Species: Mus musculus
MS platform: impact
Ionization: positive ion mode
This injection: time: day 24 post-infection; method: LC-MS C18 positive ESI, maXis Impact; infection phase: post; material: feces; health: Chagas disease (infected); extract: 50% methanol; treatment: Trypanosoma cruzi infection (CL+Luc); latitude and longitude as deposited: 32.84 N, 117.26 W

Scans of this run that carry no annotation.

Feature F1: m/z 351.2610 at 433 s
# m/z,rel_int
121.0340,0.05
123.0494,1.00
124.0513,0.06
151.0810,0.09
167.0419,0.07
274.0959,0.06
333.2849,0.04
349.2358,0.08
349.2756,0.18
351.2557,0.16

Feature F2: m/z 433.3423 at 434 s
# m/z,rel_int
123.0491,0.23
147.1233,0.25
161.1383,0.22
163.0789,0.14
255.2155,0.89
256.2180,0.26
273.2253,1.00
274.2292,0.23
413.3409,0.16
415.3235,0.28

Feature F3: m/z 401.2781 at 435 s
# m/z,rel_int
81.0764,0.05
109.1064,0.05
133.1080,0.05
151.0807,1.00
152.0833,0.11
177.0944,0.07
191.1104,0.37
205.1262,0.07
385.3457,0.06
401.2741,0.07

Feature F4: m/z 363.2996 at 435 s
# m/z,rel_int
95.0922,0.05
109.1061,0.04
123.0494,1.00
124.0526,0.07
137.0655,0.21
149.0641,0.24
150.0685,0.02
163.0809,0.23
177.0945,0.05
345.2880,0.03

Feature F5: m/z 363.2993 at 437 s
# m/z,rel_int
109.1059,0.06
123.0491,1.00
124.0544,0.09
137.0662,0.15
138.0642,0.06
149.0641,0.27
163.0802,0.29
165.0935,0.07
177.0958,0.05
289.1461,0.06

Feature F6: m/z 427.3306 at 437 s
# m/z,rel_int
135.0853,0.05
135.1222,0.07
151.0805,1.00
152.0838,0.12
175.1156,0.09
189.1331,0.04
191.1106,0.19
205.1265,0.06
339.2251,0.07
357.2373,0.05

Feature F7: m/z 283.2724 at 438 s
# m/z,rel_int
81.0766,0.48
83.0920,0.69
93.0757,0.69
95.0916,0.68
97.0709,0.55
97.1068,0.60
107.0912,0.79
121.1067,0.90
135.1220,1.00
149.1379,0.67

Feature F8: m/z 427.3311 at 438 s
# m/z,rel_int
123.0860,0.05
135.1226,0.05
151.0804,1.00
152.0836,0.10
165.0958,0.04
177.0954,0.06
191.1112,0.23
205.1267,0.10
339.2241,0.03
357.2338,0.04

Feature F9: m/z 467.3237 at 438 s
# m/z,rel_int
151.0810,0.04
152.0845,0.02
193.1251,0.03
194.1330,0.07
262.1920,0.02
317.2486,1.00
318.2527,0.20
319.2519,0.03
465.3027,0.04

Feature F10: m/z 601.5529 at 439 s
# m/z,rel_int
139.1172,0.13
149.1376,0.12
153.1325,0.14
163.1532,0.10
167.1477,0.12
247.2462,0.43
265.2567,0.76
266.2600,0.15
283.2673,1.00
284.2708,0.21

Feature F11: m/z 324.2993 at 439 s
# m/z,rel_int
67.0613,0.26
81.0760,0.68
93.0755,0.32
95.0916,1.00
107.0909,0.27
109.1062,0.50
133.1062,0.26
135.1222,0.25
306.2836,0.85
307.2692,0.28

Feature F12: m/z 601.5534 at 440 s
# m/z,rel_int
135.1216,0.11
139.1165,0.13
149.1371,0.12
153.1327,0.14
167.1481,0.12
247.2462,0.44
265.2562,0.77
266.2599,0.17
283.2670,1.00
284.2704,0.21

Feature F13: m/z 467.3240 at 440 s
# m/z,rel_int
149.1001,0.07
151.0793,0.10
171.1174,0.08
194.1296,0.07
294.3155,0.06
317.2478,1.00
318.2502,0.25
339.2213,0.08
465.2700,0.06
465.3065,0.14

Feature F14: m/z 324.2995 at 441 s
# m/z,rel_int
67.0608,0.28
79.0606,0.22
81.0762,0.74
93.0758,0.28
95.0912,1.00
109.1065,0.45
133.1066,0.23
186.2264,1.00
306.2829,0.71
307.2679,0.24

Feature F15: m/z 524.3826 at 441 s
# m/z,rel_int
86.1021,0.03
104.1128,0.19
125.0056,0.05
184.0779,1.00
185.0806,0.06
258.1141,0.04
341.3075,0.06
506.3644,0.05

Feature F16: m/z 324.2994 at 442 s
# m/z,rel_int
67.0612,0.06
81.0760,0.15
93.0756,0.06
95.0912,0.19
109.1068,0.10
133.1064,0.05
184.2110,0.11
186.2267,1.00
187.2290,0.08
306.2834,0.14

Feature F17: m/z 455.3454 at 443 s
# m/z,rel_int
93.0770,0.07
115.0422,1.00
116.0455,0.08
121.1057,0.09
133.1063,0.09
149.1351,0.08
167.0735,0.09
199.1385,0.07
363.2869,0.25
453.2616,0.13

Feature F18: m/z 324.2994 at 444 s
# m/z,rel_int
81.0759,0.12
93.0761,0.05
95.0914,0.14
109.1072,0.07
121.1069,0.05
123.1221,0.04
184.2104,0.07
186.2262,1.00
187.2298,0.08
306.2820,0.11

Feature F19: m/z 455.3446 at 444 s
# m/z,rel_int
95.0908,0.24
109.1100,0.22
115.0414,1.00
121.1088,0.21
135.1221,0.27
147.1227,0.27
149.1033,0.20
151.0812,0.21
165.0962,0.43
363.2937,0.36

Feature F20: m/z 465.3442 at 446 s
# m/z,rel_int
149.0998,0.14
151.0812,0.24
155.0156,0.14
165.0943,0.18
294.3200,1.00
295.3243,0.28
312.3348,0.31
313.2149,0.16
317.2493,0.11
381.2808,0.26

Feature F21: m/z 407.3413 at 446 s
# m/z,rel_int
123.0492,0.77
135.1227,0.13
137.0638,0.14
149.0657,0.41
149.1016,1.00
150.1039,0.12
163.0806,0.55
164.0850,0.15
189.1312,0.36
387.2911,0.25

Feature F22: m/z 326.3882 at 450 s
# m/z,rel_int
81.0772,0.18
93.0763,0.14
95.0902,0.15
107.0905,0.12
109.1077,0.12
121.1068,0.15
133.1060,0.13
135.1213,0.15
149.1383,0.12
186.2253,1.00

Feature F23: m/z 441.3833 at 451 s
# m/z,rel_int
95.0917,0.68
121.1072,0.62
133.1069,0.68
149.1375,0.76
161.1379,0.77
163.1530,1.00
175.1518,0.64
203.1847,0.85
215.1837,0.77
423.3646,0.77

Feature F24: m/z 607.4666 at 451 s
# m/z,rel_int
131.0756,0.07
165.0960,0.25
293.2122,0.09
337.2385,1.00
338.2431,0.24
339.2420,0.02
569.3618,0.04
569.8596,0.02
605.3700,0.14
605.8732,0.08

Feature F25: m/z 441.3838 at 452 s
# m/z,rel_int
95.0910,0.82
107.0911,0.72
121.1062,0.79
135.1217,1.00
149.1379,0.70
161.1372,0.85
163.1529,0.98
175.1521,0.85
203.1844,0.95
229.1994,0.84

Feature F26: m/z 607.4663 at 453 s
# m/z,rel_int
117.0982,0.05
131.0768,0.08
165.0963,0.20
207.1057,0.07
293.2129,0.07
337.2390,1.00
338.2410,0.25
569.8679,0.04
605.3761,0.15
605.8715,0.09

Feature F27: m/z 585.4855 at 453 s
# m/z,rel_int
109.1077,0.18
123.1227,0.11
135.1227,0.12
253.2186,0.11
261.2255,0.20
279.2358,1.00
280.2370,0.21
297.2465,0.21
583.3593,0.27
583.8633,0.15

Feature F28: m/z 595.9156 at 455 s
# m/z,rel_int
103.0449,0.30
115.0798,0.20
117.0960,1.00
131.0737,0.20
157.1242,0.22
175.1373,0.38
291.2189,0.20
361.1840,0.23
477.2729,0.20
593.4009,0.20

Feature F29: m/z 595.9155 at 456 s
# m/z,rel_int
87.0503,0.25
117.0968,1.00
175.1372,0.52
233.1815,0.41
361.1875,0.27
419.2277,0.26
447.2913,0.26
477.2667,0.27
535.3134,0.27
569.3839,0.26

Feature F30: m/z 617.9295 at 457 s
# m/z,rel_int
117.0959,1.00
175.1394,0.79
233.1803,0.30
321.2423,0.51
322.2751,0.32
540.0098,0.79
579.3376,0.31
614.4148,0.68
614.9043,0.34
616.3402,0.53

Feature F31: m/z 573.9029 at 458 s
# m/z,rel_int
87.0493,0.34
117.0967,1.00
157.1260,0.50
175.1395,0.53
235.2101,0.54
253.2207,0.60
433.2421,0.53
491.2760,0.42
547.3651,0.43
549.3252,0.34

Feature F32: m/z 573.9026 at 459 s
# m/z,rel_int
99.0875,0.41
103.0445,0.28
117.0972,1.00
175.1383,0.73
217.2010,0.28
235.2101,0.39
375.1978,0.34
433.2430,0.41
491.2947,0.42
547.3696,0.42

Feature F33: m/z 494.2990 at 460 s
# m/z,rel_int
74.0671,0.18
86.1026,0.16
132.1042,0.17
133.1075,0.12
184.0766,0.22
187.1483,0.12
336.2920,0.14
364.2900,0.22
461.2744,0.15
494.2919,1.00

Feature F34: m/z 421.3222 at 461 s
# m/z,rel_int
95.0914,0.09
121.1065,0.10
135.1213,0.10
136.0810,0.16
145.1055,0.09
147.1211,0.09
165.0966,1.00
166.0990,0.14
177.0959,0.14
205.1267,0.19

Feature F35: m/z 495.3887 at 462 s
# m/z,rel_int
74.0689,0.18
86.1018,0.32
104.1103,0.12
132.1057,0.23
184.0783,0.19
187.1531,0.17
233.1547,0.12
413.3269,0.16
493.2470,0.12
493.2976,1.00

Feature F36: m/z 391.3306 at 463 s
# m/z,rel_int
97.1085,0.05
123.0491,1.00
124.0519,0.11
137.0636,0.15
149.0642,0.24
151.0811,0.06
163.0814,0.28
165.0987,0.05
177.0952,0.05
373.3145,0.04

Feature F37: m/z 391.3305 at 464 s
# m/z,rel_int
97.1073,0.10
123.0498,1.00
123.1212,0.04
124.0515,0.07
137.0649,0.16
149.0639,0.24
163.0796,0.35
177.0940,0.04
373.3108,0.07
389.2592,0.04

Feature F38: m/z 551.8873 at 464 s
# m/z,rel_int
115.0815,0.49
117.0594,0.36
117.0955,0.78
131.0746,0.55
175.1398,0.53
313.2782,0.82
389.2183,0.73
447.2568,0.60
525.3558,1.00
525.8593,0.41

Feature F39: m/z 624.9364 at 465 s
# m/z,rel_int
117.0954,0.05
131.0756,0.10
335.2526,0.03
477.9860,0.03
540.0054,0.09
558.0128,0.04
591.3956,0.07
591.8940,0.05
622.0303,1.00
623.0335,0.16

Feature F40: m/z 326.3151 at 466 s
# m/z,rel_int
81.0758,0.28
93.0756,0.21
95.0920,0.26
97.1065,0.18
107.0913,0.18
109.1076,0.33
121.1068,0.24
135.1218,0.28
308.2985,1.00
309.2824,0.77

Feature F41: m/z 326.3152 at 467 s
# m/z,rel_int
81.0760,0.30
83.0918,0.30
93.0758,0.24
95.0909,0.35
97.1071,0.27
109.1068,0.22
121.1065,0.41
135.1217,0.29
308.2990,1.00
309.2834,0.78

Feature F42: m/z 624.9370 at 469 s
# m/z,rel_int
103.0448,0.05
117.0965,0.17
175.1378,0.11
535.3091,0.05
540.0066,0.10
558.0170,0.05
593.3497,0.05
621.4211,0.05
622.0289,1.00
623.0319,0.16

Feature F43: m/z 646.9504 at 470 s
# m/z,rel_int
103.0456,0.52
117.0966,0.91
175.1367,1.00
233.1826,0.40
331.2156,0.34
471.3832,0.75
637.3751,0.39
643.4324,0.92
645.3958,0.40
645.4363,0.31

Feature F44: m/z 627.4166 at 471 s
# m/z,rel_int
103.0437,0.53
117.0974,1.00
157.1231,0.46
175.1373,0.77
295.2679,0.48
361.1868,0.53
389.2528,0.62
419.2286,0.85
535.3105,0.55
593.3488,0.73

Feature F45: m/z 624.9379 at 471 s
# m/z,rel_int
117.0967,0.08
175.1384,0.05
233.1829,0.04
263.2404,0.04
540.0087,0.09
558.0152,0.04
621.4134,0.06
621.9128,0.04
622.0297,1.00
623.0298,0.14

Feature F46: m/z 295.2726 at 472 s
# m/z,rel_int
81.0761,0.55
95.0916,1.00
97.1068,0.39
105.0756,0.39
107.0907,0.40
109.1063,0.49
121.1066,0.40
133.1065,0.63
147.1216,0.51
161.1374,0.38

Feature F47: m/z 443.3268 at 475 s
# m/z,rel_int
95.0911,0.05
121.1060,0.04
149.1010,0.16
151.0805,1.00
152.0841,0.10
165.0964,0.05
177.0966,0.04
191.1115,0.25
192.1139,0.04
205.1269,0.15

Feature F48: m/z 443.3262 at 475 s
# m/z,rel_int
109.1056,0.04
123.1214,0.03
149.1007,0.12
151.0804,1.00
152.0841,0.11
165.0962,0.05
177.0954,0.06
191.1119,0.35
205.1263,0.19
237.1877,0.04

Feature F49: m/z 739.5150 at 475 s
# m/z,rel_int
86.1026,0.61
116.0762,0.59
120.0862,0.64
233.1690,0.30
263.1431,1.00
346.2779,0.21
459.3605,0.99
460.3639,0.35
737.4868,0.34
737.9898,0.24

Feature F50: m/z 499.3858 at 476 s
# m/z,rel_int
155.0160,0.41
184.0780,0.21
209.1200,0.16
278.1937,0.16
347.1693,0.15
347.2622,0.21
469.3600,0.21
479.3606,0.16
497.2697,0.25
497.3615,1.00

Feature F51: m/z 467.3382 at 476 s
# m/z,rel_int
130.0703,0.04
132.0865,0.04
144.0865,0.06
146.0649,0.18
159.0971,0.27
160.1003,0.05
188.0752,1.00
189.0784,0.11
205.1014,0.08
465.2976,0.04

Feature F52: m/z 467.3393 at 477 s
# m/z,rel_int
130.0703,0.05
132.0860,0.05
146.0641,0.22
159.0964,0.40
171.0844,0.06
188.0751,1.00
189.0784,0.12
205.1015,0.18
206.1033,0.04
465.3117,0.06

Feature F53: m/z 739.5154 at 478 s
# m/z,rel_int
86.1027,0.18
116.0760,0.16
117.0962,0.14
120.0858,0.15
175.1391,0.10
233.1721,0.13
263.1424,0.24
459.3608,0.23
737.4860,1.00
737.9893,0.80

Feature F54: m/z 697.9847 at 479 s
# m/z,rel_int
99.0884,0.38
103.0448,0.38
117.0966,1.00
157.1275,0.36
175.1374,0.80
186.1276,0.24
233.1780,0.36
391.1972,0.28
681.4045,0.31
694.4632,0.61

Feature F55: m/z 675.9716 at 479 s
# m/z,rel_int
87.0502,0.22
99.0864,0.37
103.0444,0.30
108.0921,0.25
117.0965,1.00
157.1109,0.24
157.1259,0.30
175.1379,0.93
233.1784,0.41
389.2558,0.20

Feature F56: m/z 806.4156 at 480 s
# m/z,rel_int
117.0968,0.19
210.0480,0.16
244.1369,0.25
410.1492,0.28
468.1900,0.24
526.2341,0.26
796.9896,1.00
797.4886,0.61
797.9896,0.40
803.5118,0.15

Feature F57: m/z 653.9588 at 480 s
# m/z,rel_int
87.0505,0.33
103.0450,0.32
108.0916,0.40
117.0957,0.79
157.1283,0.39
175.1381,1.00
233.1792,0.53
419.2289,0.38
477.2702,0.33
651.3983,0.32

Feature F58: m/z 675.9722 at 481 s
# m/z,rel_int
99.0867,0.26
103.0453,0.26
117.0964,1.00
157.1250,0.22
175.1376,0.64
233.1761,0.23
313.2015,0.22
405.2142,0.23
463.2576,0.29
672.4454,0.33

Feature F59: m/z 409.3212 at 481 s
# m/z,rel_int
107.0905,0.08
109.1071,0.09
113.0051,0.12
135.1203,0.09
147.1191,0.08
151.0807,1.00
152.0860,0.09
191.1117,0.18
205.1261,0.07
409.3167,0.08

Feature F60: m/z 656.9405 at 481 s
# m/z,rel_int
103.0460,0.33
117.0969,1.00
175.1366,0.78
233.1794,0.39
389.2571,0.39
419.2255,0.34
477.2700,0.35
535.3099,0.40
593.3528,0.36
651.3931,0.39

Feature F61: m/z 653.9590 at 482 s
# m/z,rel_int
87.0511,0.31
103.0453,0.41
117.0963,1.00
175.1382,0.96
233.1776,0.38
389.2518,0.41
419.2291,0.41
535.3087,0.44
650.4365,0.32
651.3923,0.39

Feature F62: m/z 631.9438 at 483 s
# m/z,rel_int
103.0449,0.34
108.0919,0.55
117.0951,0.85
157.1075,0.35
175.1377,1.00
233.1783,0.57
375.2032,0.47
433.2459,0.32
491.2872,0.35
549.3306,0.37

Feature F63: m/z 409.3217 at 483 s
# m/z,rel_int
95.0922,0.08
121.1080,0.06
135.1205,0.08
147.1209,0.10
151.0807,1.00
152.0837,0.06
161.1405,0.06
191.1118,0.34
203.1830,0.08
205.1248,0.06

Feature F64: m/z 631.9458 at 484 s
# m/z,rel_int
87.0515,0.25
103.0445,0.40
117.0965,1.00
175.1380,0.43
313.2009,0.24
375.2031,0.25
433.2440,0.31
549.3210,0.29
607.3667,0.38
628.4219,0.35

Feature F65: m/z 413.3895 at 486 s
# m/z,rel_int
121.1080,0.04
149.1019,1.00
150.1064,0.09
151.0806,0.39
152.0841,0.09
175.1148,0.07
189.1318,0.32
190.1374,0.08
191.1128,0.07
205.1242,0.06

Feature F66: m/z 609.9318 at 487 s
# m/z,rel_int
108.0913,0.36
117.0605,0.55
117.0964,1.00
175.1381,0.74
233.1799,0.40
389.2201,0.39
447.2597,0.41
505.2956,0.38
563.3497,0.42
583.3951,0.34

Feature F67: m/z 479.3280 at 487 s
# m/z,rel_int
81.0783,0.23
107.0916,0.21
109.1051,0.28
127.1174,0.31
135.1220,0.58
147.1231,0.29
165.0949,1.00
187.0792,0.41
477.2991,0.32
477.3339,0.23

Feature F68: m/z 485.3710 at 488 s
# m/z,rel_int
137.1017,0.03
165.0936,0.04
190.0938,0.05
321.2792,1.00
322.2833,0.22
482.3674,0.21
483.2666,0.04
483.3824,0.37

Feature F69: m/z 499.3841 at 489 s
# m/z,rel_int
81.0762,0.16
121.0700,0.16
135.1275,0.19
184.0778,0.23
307.2553,0.19
481.3376,0.39
483.3432,0.24
497.2818,0.56
497.3591,1.00

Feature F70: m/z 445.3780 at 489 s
# m/z,rel_int
121.1069,0.03
137.1024,0.06
159.0972,0.03
165.0960,1.00
166.0991,0.11
188.0753,0.13

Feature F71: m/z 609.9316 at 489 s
# m/z,rel_int
117.0608,0.16
117.0964,0.25
175.1382,0.27
184.0789,0.11
325.2161,0.88
326.2190,1.00
327.2235,0.26
447.2267,0.10
607.4328,0.19
608.4159,0.13

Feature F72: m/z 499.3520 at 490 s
# m/z,rel_int
87.0506,0.09
307.2645,0.09
337.2123,0.10
441.2177,0.08
481.3394,0.23
483.3468,0.13
496.3431,0.11
497.2720,0.27
497.3620,1.00

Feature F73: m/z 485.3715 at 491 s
# m/z,rel_int
321.2794,0.13
322.2820,0.05
331.2679,0.02
482.2727,0.02
482.3704,0.10
483.3826,1.00

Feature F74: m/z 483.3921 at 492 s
# m/z,rel_int
321.2798,0.06
322.2820,0.03
331.2664,0.04
395.2980,0.04
399.3250,0.07
400.3279,0.02
451.3556,0.03
480.3224,0.05
481.2619,0.10
481.3674,1.00

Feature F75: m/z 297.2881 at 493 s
# m/z,rel_int
69.0767,0.55
83.0918,0.56
93.0756,0.66
95.0910,0.66
97.0701,0.51
97.1069,0.57
107.0908,0.56
121.1072,1.00
135.1221,0.95
149.1373,0.62

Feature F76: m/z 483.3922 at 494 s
# m/z,rel_int
321.2797,0.32
331.2693,0.05
399.3281,0.09
451.3549,0.04
453.3716,0.18
454.3766,0.09
480.3138,0.07
480.3571,0.05
481.2631,0.10
481.3677,1.00

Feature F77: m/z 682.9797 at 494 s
# m/z,rel_int
87.0504,0.29
103.0448,0.37
117.0969,1.00
157.1248,0.36
175.1373,0.83
233.1768,0.42
389.2527,0.28
535.3106,0.33
651.3991,0.39
679.4553,0.28

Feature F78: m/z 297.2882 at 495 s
# m/z,rel_int
83.0918,0.63
93.0756,0.59
95.0917,0.45
97.0705,0.40
97.1069,0.51
107.0912,0.47
109.1067,0.38
121.1065,0.85
135.1217,1.00
149.1376,0.48

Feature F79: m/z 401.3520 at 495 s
# m/z,rel_int
97.0707,0.60
109.0704,1.00
110.0737,0.09
121.1068,0.08
123.0858,0.18
135.1218,0.09
149.1375,0.09
177.1316,0.09
299.2419,0.18
383.3349,0.29

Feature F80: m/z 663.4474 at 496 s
# m/z,rel_int
103.0448,0.54
117.0975,1.00
175.1384,0.76
186.1286,0.51
389.2555,0.46
433.2460,0.51
447.2944,0.45
491.2870,0.62
549.3259,0.59
661.4598,0.56

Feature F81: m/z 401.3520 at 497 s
# m/z,rel_int
95.0914,0.09
97.0706,0.67
109.0704,1.00
109.1061,0.11
110.0738,0.08
123.0855,0.20
133.1063,0.08
149.1380,0.11
299.2412,0.12
383.3350,0.23

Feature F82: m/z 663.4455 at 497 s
# m/z,rel_int
99.0867,0.28
103.0455,0.26
117.0960,1.00
175.1392,0.46
389.2539,0.33
433.2451,0.40
491.2785,0.26
549.3294,0.31
607.3682,0.36
661.4650,0.31

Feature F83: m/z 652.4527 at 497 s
# m/z,rel_int
87.0495,0.30
99.0854,0.54
103.0449,1.00
117.0954,0.56
131.0749,0.45
175.1367,0.52
233.1794,0.50
375.2018,0.30
433.2461,0.36
650.4415,0.31

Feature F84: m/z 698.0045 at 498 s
# m/z,rel_int
87.0496,0.37
99.0868,0.51
115.0809,0.55
117.0977,1.00
131.0754,0.62
157.1073,0.42
157.1252,0.53
175.1385,0.92
210.1543,0.74
233.1800,0.54

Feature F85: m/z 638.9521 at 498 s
# m/z,rel_int
99.0856,0.29
117.0962,1.00
157.1289,0.32
175.1385,0.53
233.1781,0.55
313.2043,0.25
389.2172,0.43
563.3457,0.31
612.4123,0.33
621.3826,0.37

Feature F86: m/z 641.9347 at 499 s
# m/z,rel_int
117.0957,1.00
157.1091,0.47
175.1375,0.90
313.2018,0.61
389.2222,0.48
447.2614,0.52
447.3004,0.43
505.3013,0.57
563.3449,0.48
612.4149,0.57

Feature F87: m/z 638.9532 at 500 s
# m/z,rel_int
115.0809,0.40
117.0607,0.46
117.0962,1.00
175.1377,0.92
389.2574,0.44
505.2981,0.42
612.4203,0.51
612.9151,0.48
621.3864,0.46
635.4299,0.40

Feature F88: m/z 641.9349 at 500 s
# m/z,rel_int
117.0968,0.79
157.1267,0.50
175.1370,1.00
233.1801,0.54
389.2558,0.74
447.2612,0.61
447.2898,0.52
505.3034,0.63
612.4194,0.73
621.3817,0.54

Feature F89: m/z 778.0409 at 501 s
# m/z,rel_int
99.0863,0.43
115.0810,0.30
117.0970,1.00
157.1109,0.27
175.1382,0.67
233.1796,0.49
725.4311,0.29
774.0291,0.29
774.5148,0.47
775.0226,0.28

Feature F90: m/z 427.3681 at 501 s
# m/z,rel_int
149.1005,0.07
163.1176,0.10
165.0962,1.00
166.0992,0.15
177.0953,0.13
189.1344,0.05
191.1128,0.11
203.1113,0.10
205.1257,0.14
219.1434,0.06

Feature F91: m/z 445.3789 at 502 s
# m/z,rel_int
149.1020,0.18
163.1162,0.17
165.0952,1.00
166.1002,0.10
177.0953,0.17
187.1168,0.09
191.1116,0.12
203.1092,0.10
205.1267,0.20
427.3563,0.09

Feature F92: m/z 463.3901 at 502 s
# m/z,rel_int
149.0996,0.10
165.0957,1.00
166.0986,0.14
177.0956,0.16
191.1105,0.12
203.1089,0.08
205.1265,0.22
219.1409,0.08
231.1422,0.07
427.3596,0.20

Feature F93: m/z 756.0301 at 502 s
# m/z,rel_int
99.0860,0.21
103.0454,0.21
117.0962,1.00
157.1085,0.21
157.1258,0.21
175.1373,0.53
233.1788,0.36
389.2561,0.26
752.5027,0.31
753.0021,0.25

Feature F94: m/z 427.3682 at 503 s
# m/z,rel_int
69.0779,0.06
95.0928,0.06
109.1059,0.06
137.1014,0.06
149.1028,0.19
165.0958,1.00
166.1000,0.12
177.0948,0.11
191.1126,0.13
205.1279,0.07

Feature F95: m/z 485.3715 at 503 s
# m/z,rel_int
482.3740,0.45
483.3814,1.00

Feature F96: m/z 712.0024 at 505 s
# m/z,rel_int
99.0857,0.41
115.0810,0.40
117.0959,0.81
157.1262,0.52
175.1385,1.00
186.1298,0.46
233.1801,0.50
419.2250,0.40
477.2687,0.40
709.4413,0.49

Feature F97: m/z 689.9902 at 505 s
# m/z,rel_int
108.0922,0.29
117.0965,1.00
157.1272,0.30
161.0865,0.28
175.1377,0.79
233.1778,0.33
375.1997,0.27
433.2438,0.32
549.3290,0.29
665.4103,0.30

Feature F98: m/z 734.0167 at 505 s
# m/z,rel_int
115.0799,0.30
117.0967,0.83
157.1268,0.43
175.1381,0.66
233.1792,0.27
306.2848,0.28
389.2534,0.23
729.9972,0.26
730.4913,1.00
730.9877,0.40

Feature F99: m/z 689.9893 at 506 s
# m/z,rel_int
103.0451,0.35
115.0806,0.51
117.0960,1.00
157.1265,0.41
175.1379,0.82
233.1789,0.50
389.2552,0.47
433.2449,0.36
549.3265,0.36
607.3672,0.34

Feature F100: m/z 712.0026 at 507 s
# m/z,rel_int
103.0451,0.34
117.0964,1.00
175.1379,0.94
233.1794,0.35
447.2913,0.36
477.2714,0.34
708.4836,0.58
708.7890,0.38
708.9837,0.33
709.4419,0.33

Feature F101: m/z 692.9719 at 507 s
# m/z,rel_int
99.0861,0.36
103.0434,0.33
115.0811,0.37
117.0960,1.00
175.1368,0.68
233.1784,0.42
389.2512,0.48
433.2464,0.35
491.2850,0.46
607.3665,0.44

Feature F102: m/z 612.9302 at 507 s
# m/z,rel_int
117.0960,0.82
133.0908,0.37
175.1381,0.57
233.1779,0.40
313.2003,0.46
331.2129,0.36
389.2520,0.84
447.2939,1.00
505.3369,0.72
563.3812,0.56

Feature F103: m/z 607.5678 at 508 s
# m/z,rel_int
135.1214,0.09
149.1376,0.12
163.1533,0.09
189.1682,0.12
203.1840,0.12
243.2147,0.10
257.2292,0.11
285.2614,0.13
369.3545,1.00
370.3575,0.31

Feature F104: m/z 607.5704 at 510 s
# m/z,rel_int
135.1223,0.11
149.1377,0.13
163.1533,0.11
189.1687,0.12
203.1841,0.12
205.1996,0.11
257.2304,0.13
285.2609,0.16
369.3553,1.00
370.3589,0.29

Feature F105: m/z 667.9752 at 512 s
# m/z,rel_int
117.0602,0.40
117.0965,1.00
175.1381,0.82
233.1805,0.56
447.2639,0.51
505.3015,0.42
563.3439,0.39
664.7642,0.79
665.1024,0.93
665.4407,0.65

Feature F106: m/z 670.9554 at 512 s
# m/z,rel_int
117.0604,0.31
117.0961,1.00
175.1368,0.40
233.1821,0.36
389.2169,0.28
389.2547,0.47
447.2599,0.52
447.2936,0.27
505.2995,0.27
641.4366,0.32

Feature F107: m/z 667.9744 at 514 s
# m/z,rel_int
99.0862,0.20
117.0602,0.24
117.0977,0.60
175.1375,0.44
641.4441,0.21
664.4541,1.00
664.7668,0.52
664.9546,0.34
665.0984,0.34
665.4426,0.45

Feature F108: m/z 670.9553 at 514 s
# m/z,rel_int
117.0973,1.00
157.1252,0.47
175.1382,0.80
389.2207,0.66
389.2498,0.64
447.2555,0.47
447.2932,0.57
505.2974,0.47
505.3351,0.44
621.3824,0.45

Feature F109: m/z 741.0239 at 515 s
# m/z,rel_int
99.0863,0.28
103.0442,0.34
115.0812,0.31
117.0966,0.89
157.1270,0.30
175.1383,1.00
186.1290,0.30
233.1786,0.44
389.2528,0.37
447.2918,0.28

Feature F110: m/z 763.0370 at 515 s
# m/z,rel_int
99.0867,0.30
115.0798,0.20
117.0963,1.00
157.1273,0.26
175.1378,0.68
186.1285,0.20
233.1795,0.34
637.3763,0.18
753.4634,0.20
759.5176,0.37

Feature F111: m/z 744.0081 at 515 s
# m/z,rel_int
117.0967,1.00
157.1261,0.36
175.1389,0.80
186.1274,0.35
233.1789,0.39
389.2524,0.33
447.2946,0.41
505.3338,0.34
593.3518,0.32
651.3932,0.34

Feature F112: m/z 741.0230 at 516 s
# m/z,rel_int
103.0443,0.34
115.0812,0.30
117.0964,1.00
157.1117,0.28
157.1275,0.47
175.1379,0.86
233.1791,0.49
389.2550,0.40
447.2943,0.26
737.4981,0.28

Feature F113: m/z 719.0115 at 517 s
# m/z,rel_int
99.0872,0.24
103.0450,0.31
115.0804,0.26
117.0970,0.87
157.1276,0.33
175.1391,1.00
233.1795,0.41
389.2540,0.29
447.2988,0.25
665.4058,0.26

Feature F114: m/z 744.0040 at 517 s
# m/z,rel_int
99.0869,0.27
117.0960,1.00
157.1272,0.41
175.1371,0.69
186.1277,0.37
233.1784,0.37
389.2555,0.36
447.2903,0.48
505.3424,0.38
535.3083,0.33

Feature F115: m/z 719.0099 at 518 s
# m/z,rel_int
99.0868,0.34
103.0443,0.39
115.0801,0.36
117.0960,1.00
157.1268,0.49
175.1372,0.87
233.1798,0.56
389.2564,0.42
491.2870,0.35
607.3658,0.35

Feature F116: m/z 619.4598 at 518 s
# m/z,rel_int
87.0498,0.58
99.0853,0.39
108.0912,0.50
117.0967,0.95
133.0915,0.48
157.1280,0.46
175.1381,1.00
233.1787,0.30
447.2981,0.48
540.0037,0.40

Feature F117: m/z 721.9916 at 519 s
# m/z,rel_int
103.0446,0.33
117.0965,1.00
157.1273,0.40
175.1376,0.76
186.1288,0.29
233.1786,0.42
389.2538,0.40
433.2442,0.36
491.2857,0.30
549.3250,0.29

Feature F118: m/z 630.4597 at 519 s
# m/z,rel_int
115.0806,0.32
117.0967,1.00
175.1381,0.64
233.1805,0.35
331.2111,0.27
389.2532,0.56
447.2935,0.70
505.3376,0.60
563.3773,0.46
621.4164,0.28
